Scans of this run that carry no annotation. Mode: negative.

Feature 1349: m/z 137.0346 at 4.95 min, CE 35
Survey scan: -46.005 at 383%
strong (>30%): 65.997 93.033 93.044 105.859 108.020 137.035

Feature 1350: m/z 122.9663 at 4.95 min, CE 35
strong (>30%): 56.995 59.984 81.044
medium (5-30%): 58.029 60.992 66.986 69.103 82.029 120.963

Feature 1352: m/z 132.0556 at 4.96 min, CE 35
strong (>30%): 67.029 91.029 105.045 132.055
medium (5-30%): 63.910 77.013 81.045 92.884 93.000 118.924

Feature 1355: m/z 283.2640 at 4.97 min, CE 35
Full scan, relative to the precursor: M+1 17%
strong (>30%): 283.264

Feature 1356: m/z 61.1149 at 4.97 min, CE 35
strong (>30%): 60.992

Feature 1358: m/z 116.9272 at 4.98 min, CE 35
strong (>30%): 116.927
medium (5-30%): 99.925

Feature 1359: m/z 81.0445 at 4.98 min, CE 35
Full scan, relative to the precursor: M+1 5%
strong (>30%): 81.045
medium (5-30%): 64.018 65.013

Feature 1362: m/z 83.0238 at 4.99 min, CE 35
strong (>30%): 83.024
medium (5-30%): 66.958

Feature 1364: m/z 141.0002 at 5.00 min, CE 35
strong (>30%): 63.961 74.993
medium (5-30%): 75.994 77.900 83.061 96.089 128.008 141.000
weak (<5%): 61.049

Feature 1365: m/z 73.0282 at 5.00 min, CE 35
strong (>30%): 73.028
weak (<5%): 53.783 62.911

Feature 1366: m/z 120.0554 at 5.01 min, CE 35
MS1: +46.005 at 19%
strong (>30%): 120.055
medium (5-30%): 61.987 75.478 109.361
weak (<5%): 66.346 84.328 100.820

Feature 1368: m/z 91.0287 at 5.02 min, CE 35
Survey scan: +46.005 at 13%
strong (>30%): 74.990 91.029
medium (5-30%): 50.002 59.013 59.966 64.018 75.961
weak (<5%): 55.921 81.991

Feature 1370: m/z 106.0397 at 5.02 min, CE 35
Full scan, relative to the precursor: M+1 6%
strong (>30%): 106.040
medium (5-30%): 64.018 65.013
weak (<5%): 56.932 59.995 69.949 72.033 73.052

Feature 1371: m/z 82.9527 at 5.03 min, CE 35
strong (>30%): 82.953
medium (5-30%): 66.958

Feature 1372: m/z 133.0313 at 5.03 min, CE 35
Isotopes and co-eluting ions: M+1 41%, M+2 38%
strong (>30%): 93.000 133.032
medium (5-30%): 55.906 65.013 66.011 74.989 91.029 106.040

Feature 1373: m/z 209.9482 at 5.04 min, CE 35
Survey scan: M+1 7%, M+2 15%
strong (>30%): 61.987 209.948
medium (5-30%): 141.000 156.012
weak (<5%): 64.969

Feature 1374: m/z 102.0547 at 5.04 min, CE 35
strong (>30%): 61.987 73.028 102.055
medium (5-30%): 77.036
weak (<5%): 63.045 64.992 70.064

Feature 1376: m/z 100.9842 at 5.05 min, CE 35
strong (>30%): 56.995 58.028 60.992
medium (5-30%): 74.993 87.874 91.075

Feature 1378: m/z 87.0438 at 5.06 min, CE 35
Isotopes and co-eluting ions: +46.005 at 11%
strong (>30%): 87.044
weak (<5%): 65.044 68.075 78.959

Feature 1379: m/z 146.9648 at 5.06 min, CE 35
strong (>30%): 61.987

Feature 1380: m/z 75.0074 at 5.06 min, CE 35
strong (>30%): 59.966 75.007
medium (5-30%): 60.808 64.794
weak (<5%): 50.920 51.342 55.557 59.284

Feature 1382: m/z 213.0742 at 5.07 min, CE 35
strong (>30%): 213.078
medium (5-30%): 63.961 64.969 147.100 149.115
weak (<5%): 92.049 93.053 141.000 142.004 157.015

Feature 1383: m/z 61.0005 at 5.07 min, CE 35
strong (>30%): 60.992

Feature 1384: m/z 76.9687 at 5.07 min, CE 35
strong (>30%): 76.969
weak (<5%): 59.966 59.984

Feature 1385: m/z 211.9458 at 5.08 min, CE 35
strong (>30%): 63.961 64.969 141.000 146.096 148.112
medium (5-30%): 92.049 136.043 156.011
weak (<5%): 93.033 134.027

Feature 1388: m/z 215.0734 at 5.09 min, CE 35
strong (>30%): 215.073
medium (5-30%): 65.957 66.965 144.000 147.100 149.115
weak (<5%): 66.973 93.053 142.996 144.008

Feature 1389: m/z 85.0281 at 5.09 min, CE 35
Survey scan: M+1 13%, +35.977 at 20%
strong (>30%): 68.955 85.028
medium (5-30%): 72.033

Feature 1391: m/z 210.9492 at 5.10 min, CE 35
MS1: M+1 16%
strong (>30%): 61.987 63.961 64.969 148.112 210.949
medium (5-30%): 92.049 136.043 141.001 146.097 156.012

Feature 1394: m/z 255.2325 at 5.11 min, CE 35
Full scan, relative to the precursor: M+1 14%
strong (>30%): 255.233

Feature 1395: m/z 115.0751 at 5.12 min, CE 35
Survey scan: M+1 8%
strong (>30%): 115.075
medium (5-30%): 59.013 71.013 71.049 73.039 97.930
weak (<5%): 78.941

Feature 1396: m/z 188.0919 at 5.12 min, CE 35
strong (>30%): 56.995 102.055
medium (5-30%): 59.984 61.987 73.028 114.055 147.067 158.188 188.093
weak (<5%): 144.065

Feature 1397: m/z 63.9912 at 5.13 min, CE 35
strong (>30%): 63.991
weak (<5%): 63.961

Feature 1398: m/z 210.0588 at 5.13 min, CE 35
strong (>30%): 61.987
weak (<5%): 141.000 156.011 210.059

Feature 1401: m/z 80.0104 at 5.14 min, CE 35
strong (>30%): 55.372 55.607 61.068 62.354 63.012 69.150 72.214 74.801 75.392

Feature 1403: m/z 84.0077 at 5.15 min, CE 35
strong (>30%): 57.033 57.049 79.080

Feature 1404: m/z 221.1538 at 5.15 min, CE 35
strong (>30%): 221.154
weak (<5%): 61.987 71.049 78.918 103.980 122.045 134.036 159.886 164.083 207.138

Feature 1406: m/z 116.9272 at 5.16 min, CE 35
strong (>30%): 116.927
medium (5-30%): 99.925
weak (<5%): 73.028 90.009

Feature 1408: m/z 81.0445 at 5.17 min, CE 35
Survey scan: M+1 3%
strong (>30%): 81.045
medium (5-30%): 64.018 65.013
weak (<5%): 78.964

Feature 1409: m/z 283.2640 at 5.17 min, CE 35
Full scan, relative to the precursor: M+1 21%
strong (>30%): 283.264

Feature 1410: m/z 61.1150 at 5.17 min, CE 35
strong (>30%): 60.992

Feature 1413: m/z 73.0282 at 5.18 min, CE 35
strong (>30%): 73.028
weak (<5%): 63.088

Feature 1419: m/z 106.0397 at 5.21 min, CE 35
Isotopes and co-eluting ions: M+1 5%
strong (>30%): 106.040
medium (5-30%): 59.995 64.018 65.013
weak (<5%): 83.109

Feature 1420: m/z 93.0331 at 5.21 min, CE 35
strong (>30%): 93.033
medium (5-30%): 74.990
weak (<5%): 65.013 65.038 65.997 73.010 75.961 76.969

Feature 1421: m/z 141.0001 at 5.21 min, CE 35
strong (>30%): 63.961 74.993 141.001
medium (5-30%): 60.953 78.933 83.872 98.131 100.045

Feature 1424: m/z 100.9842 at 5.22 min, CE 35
strong (>30%): 56.995 60.992
medium (5-30%): 50.935 57.918 58.029 59.996 74.992 84.950

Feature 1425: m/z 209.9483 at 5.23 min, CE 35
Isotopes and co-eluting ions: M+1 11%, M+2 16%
strong (>30%): 61.987 209.948
medium (5-30%): 141.001
weak (<5%): 156.012

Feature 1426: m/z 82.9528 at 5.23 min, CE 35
strong (>30%): 82.953
medium (5-30%): 66.958

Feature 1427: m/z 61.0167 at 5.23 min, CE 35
strong (>30%): 60.992

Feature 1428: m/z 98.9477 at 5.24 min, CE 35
strong (>30%): 98.948
weak (<5%): 67.990 82.953 95.095

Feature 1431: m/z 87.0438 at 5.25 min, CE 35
strong (>30%): 87.044
weak (<5%): 52.691 58.179 64.434 69.126 77.281

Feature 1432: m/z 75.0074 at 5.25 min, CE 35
strong (>30%): 59.966 75.007
medium (5-30%): 66.271
weak (<5%): 51.720 54.022 55.134 58.344 67.376 68.362 69.736

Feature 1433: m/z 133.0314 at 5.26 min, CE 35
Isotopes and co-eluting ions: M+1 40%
strong (>30%): 93.000 133.031
medium (5-30%): 65.013 74.989 79.022 91.029 105.994 106.040 109.076 122.163

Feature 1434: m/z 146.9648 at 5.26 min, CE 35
strong (>30%): 61.987

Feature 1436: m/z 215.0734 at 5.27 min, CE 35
strong (>30%): 215.074
medium (5-30%): 65.957 66.965 147.100 149.115
weak (<5%): 93.053 142.996 144.000 144.008 159.011

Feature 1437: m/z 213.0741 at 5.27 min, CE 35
strong (>30%): 213.078
medium (5-30%): 63.961 64.969 147.100 149.115
weak (<5%): 92.049 93.053 136.043 141.000 142.004

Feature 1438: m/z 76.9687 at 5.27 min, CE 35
strong (>30%): 76.969
weak (<5%): 59.966 59.984

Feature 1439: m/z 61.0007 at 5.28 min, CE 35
strong (>30%): 60.992

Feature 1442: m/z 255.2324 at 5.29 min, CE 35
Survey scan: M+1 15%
strong (>30%): 255.233

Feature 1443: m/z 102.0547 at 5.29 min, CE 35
strong (>30%): 61.987 73.028 102.055
medium (5-30%): 51.907 79.025 79.048 91.021
weak (<5%): 83.018 84.008

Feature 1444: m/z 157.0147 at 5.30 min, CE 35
strong (>30%): 93.053 157.015
medium (5-30%): 74.993 79.980 90.970 92.049 130.040
weak (<5%): 65.013 78.972 115.029

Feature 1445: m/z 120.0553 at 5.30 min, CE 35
strong (>30%): 120.055
medium (5-30%): 61.987
weak (<5%): 73.931

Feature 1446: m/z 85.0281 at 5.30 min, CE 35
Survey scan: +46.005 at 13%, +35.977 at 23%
strong (>30%): 68.955 85.028
medium (5-30%): 64.999 74.922

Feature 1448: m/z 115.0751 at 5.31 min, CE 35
strong (>30%): 115.075
medium (5-30%): 62.950 71.013 71.049 73.039 97.930
weak (<5%): 76.008

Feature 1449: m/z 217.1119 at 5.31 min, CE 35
strong (>30%): 79.039 79.111 92.105 137.908

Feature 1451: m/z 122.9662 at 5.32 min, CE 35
strong (>30%): 56.995 59.984 81.044 82.028
medium (5-30%): 51.976 63.909

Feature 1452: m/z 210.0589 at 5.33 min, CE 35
strong (>30%): 61.987
medium (5-30%): 141.000 156.011 210.059

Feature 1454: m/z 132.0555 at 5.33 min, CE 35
strong (>30%): 67.029 91.029 132.056
medium (5-30%): 50.945 61.088 81.045 93.000 105.045

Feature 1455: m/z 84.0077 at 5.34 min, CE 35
strong (>30%): 57.033 65.316 66.289 69.091 72.149 72.151

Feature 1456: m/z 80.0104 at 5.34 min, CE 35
strong (>30%): 55.133 55.823 60.983 62.260 65.818 66.316 69.147 75.427 75.434 76.262

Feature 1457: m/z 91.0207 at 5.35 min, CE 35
strong (>30%): 50.002 74.989 91.021
medium (5-30%): 59.966 64.018 75.961 78.943

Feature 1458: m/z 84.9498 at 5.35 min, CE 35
strong (>30%): 84.950
medium (5-30%): 68.955

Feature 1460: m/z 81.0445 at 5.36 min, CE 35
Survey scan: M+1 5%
strong (>30%): 81.045
medium (5-30%): 64.018 65.013

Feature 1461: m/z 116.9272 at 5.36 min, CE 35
strong (>30%): 116.927
medium (5-30%): 99.925
weak (<5%): 73.028 90.009

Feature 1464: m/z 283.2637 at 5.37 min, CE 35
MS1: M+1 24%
strong (>30%): 283.264

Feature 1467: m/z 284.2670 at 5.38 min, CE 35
strong (>30%): 284.267
weak (<5%): 52.937 61.987 129.095 142.896

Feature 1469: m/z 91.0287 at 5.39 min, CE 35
strong (>30%): 74.989 91.029
medium (5-30%): 50.002 59.966 64.018 75.961
weak (<5%): 56.023 59.013 78.890

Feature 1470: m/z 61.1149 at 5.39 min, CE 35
strong (>30%): 60.992

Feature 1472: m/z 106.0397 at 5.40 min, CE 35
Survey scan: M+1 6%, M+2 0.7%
strong (>30%): 106.040
medium (5-30%): 64.018 65.013
weak (<5%): 59.995 79.029

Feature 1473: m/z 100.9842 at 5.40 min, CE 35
strong (>30%): 56.995 58.029 60.992
medium (5-30%): 83.914

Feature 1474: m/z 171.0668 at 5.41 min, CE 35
strong (>30%): 96.959 144.055 171.067
medium (5-30%): 56.942 59.013 65.013 105.045 127.075 159.830

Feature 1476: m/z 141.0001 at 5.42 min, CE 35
strong (>30%): 63.961 74.993 141.000
medium (5-30%): 76.912

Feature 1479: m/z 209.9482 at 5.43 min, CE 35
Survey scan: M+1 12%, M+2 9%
strong (>30%): 61.987 209.948
medium (5-30%): 141.000 156.011

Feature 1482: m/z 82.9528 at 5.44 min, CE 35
strong (>30%): 82.953
medium (5-30%): 66.958

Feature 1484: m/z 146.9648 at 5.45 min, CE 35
strong (>30%): 61.987

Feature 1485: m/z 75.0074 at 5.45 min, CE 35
strong (>30%): 75.007
medium (5-30%): 59.966 69.083 71.485 72.110
weak (<5%): 54.700 60.228 69.007 69.108 69.143

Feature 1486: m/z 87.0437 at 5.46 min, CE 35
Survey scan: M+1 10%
strong (>30%): 87.044
weak (<5%): 66.092

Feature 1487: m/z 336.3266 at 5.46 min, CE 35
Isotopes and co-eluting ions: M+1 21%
strong (>30%): 336.327
weak (<5%): 54.012 58.029 61.987 91.098 101.975 209.075 218.193 218.205 274.881

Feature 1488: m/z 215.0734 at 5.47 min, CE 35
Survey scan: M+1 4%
strong (>30%): 215.073
medium (5-30%): 65.957 66.965 144.000 147.100 149.115
weak (<5%): 93.053 142.996 144.008 159.011

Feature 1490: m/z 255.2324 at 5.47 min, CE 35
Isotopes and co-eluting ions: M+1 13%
strong (>30%): 255.233

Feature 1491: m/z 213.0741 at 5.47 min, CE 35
strong (>30%): 213.078
medium (5-30%): 63.961 64.969 147.100 149.115
weak (<5%): 92.049 93.053 136.043 141.000 142.004

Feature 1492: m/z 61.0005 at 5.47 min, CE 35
strong (>30%): 60.992

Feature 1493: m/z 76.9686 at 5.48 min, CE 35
strong (>30%): 76.969
weak (<5%): 59.966 59.984

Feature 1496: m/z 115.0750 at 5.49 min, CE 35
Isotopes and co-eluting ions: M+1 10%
strong (>30%): 115.075
medium (5-30%): 71.013 71.049 73.039 97.930
weak (<5%): 75.995

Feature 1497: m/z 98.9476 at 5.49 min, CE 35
strong (>30%): 98.948
weak (<5%): 69.046 82.077 82.953 89.077

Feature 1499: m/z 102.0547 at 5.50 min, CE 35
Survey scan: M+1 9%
strong (>30%): 61.987 73.028 102.055
medium (5-30%): 69.059

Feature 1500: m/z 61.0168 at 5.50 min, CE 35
strong (>30%): 60.992

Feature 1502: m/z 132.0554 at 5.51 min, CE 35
strong (>30%): 67.029 91.029 132.056
medium (5-30%): 77.013 81.044 81.937 93.000 103.967 105.045 115.111

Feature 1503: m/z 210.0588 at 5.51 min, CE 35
strong (>30%): 61.987
medium (5-30%): 141.000 156.011 210.059
weak (<5%): 63.961 64.969

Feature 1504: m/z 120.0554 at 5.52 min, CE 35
strong (>30%): 120.056
medium (5-30%): 61.987 79.029
weak (<5%): 96.080 103.923

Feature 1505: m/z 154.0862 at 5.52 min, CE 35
strong (>30%): 154.086
medium (5-30%): 127.076
weak (<5%): 79.956 83.112 85.028 96.959 130.975

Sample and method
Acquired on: Q Exactive
Method: HILIC negative mode DDA
Run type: blank
Study: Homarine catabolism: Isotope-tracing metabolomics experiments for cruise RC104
